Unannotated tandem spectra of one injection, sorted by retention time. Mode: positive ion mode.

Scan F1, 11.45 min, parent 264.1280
m/e|int
97.068|7
102.053|7
103.051|53
107.048|8
115.056|7
122.012|6
130.063|100
131.075|18
132.047|12
218.062|8

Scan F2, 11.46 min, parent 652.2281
m/e|int
295.113|13
312.140|32
313.138|4
344.146|7
369.217|4
616.199|4
634.217|21
635.207|8
637.247|21
652.224|100

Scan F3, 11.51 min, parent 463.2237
m/e|int
259.147|37
260.149|8
287.145|14
375.193|80
376.194|15
403.188|26
404.193|9
446.193|100
447.193|23
461.249|57

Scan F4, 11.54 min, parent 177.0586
m/e|int
89.023|26
91.050|100
103.082|32
115.046|33
117.073|25
121.072|47
130.091|58
131.091|35
137.022|26
163.040|33

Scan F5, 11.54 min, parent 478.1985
m/e|int
297.116|12
302.126|14
349.143|32
399.116|12
415.159|24
433.190|21
461.156|12
476.204|13
476.292|12
478.200|100

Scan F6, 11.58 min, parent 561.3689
m/e|int
502.331|66
503.336|26
504.341|4
561.368|100

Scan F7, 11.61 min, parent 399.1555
m/e|int
111.046|16
130.068|21
144.081|80
261.118|100
273.123|83
281.109|17
282.103|95
283.116|54
363.175|19
397.176|18

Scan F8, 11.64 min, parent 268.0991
m/e|int
91.051|43
96.041|31
103.052|32
105.066|69
106.059|34
128.058|68
129.066|100
130.056|78
166.061|37
184.076|31

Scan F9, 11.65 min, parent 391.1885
m/e|int
149.027|2
257.128|12
258.127|2
343.126|1
355.165|1
371.145|1
373.175|28
374.172|9
389.194|1
391.185|100

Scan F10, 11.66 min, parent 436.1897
m/e|int
97.021|6
130.062|31
147.092|100
148.095|11
378.157|9
379.155|6
391.174|9
421.226|5
434.156|11
436.195|30

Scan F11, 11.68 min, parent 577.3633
m/e|int
392.195|3
482.297|17
483.305|8
500.301|3
518.318|3
519.314|3
541.336|3
575.195|3
575.362|4
577.359|100

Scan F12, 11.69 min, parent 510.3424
m/e|int
104.071|100
105.061|25
268.103|20
299.101|22
334.141|32
372.173|25
375.086|23
389.132|25
465.275|21
508.228|65

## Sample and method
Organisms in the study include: Salinispora, Pseudomonas stutzeri, Pseudomonas plecoglossicida, Bacillus velezensis
Mass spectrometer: micrOTOF-Q II
Preparation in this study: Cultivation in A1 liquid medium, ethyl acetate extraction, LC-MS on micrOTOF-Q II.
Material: culture extract
Extract: ethyl acetate
Medium: A1 liquid medium
Data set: Dataset Creation from GNPS Molcular Networking - LOTE03
Repository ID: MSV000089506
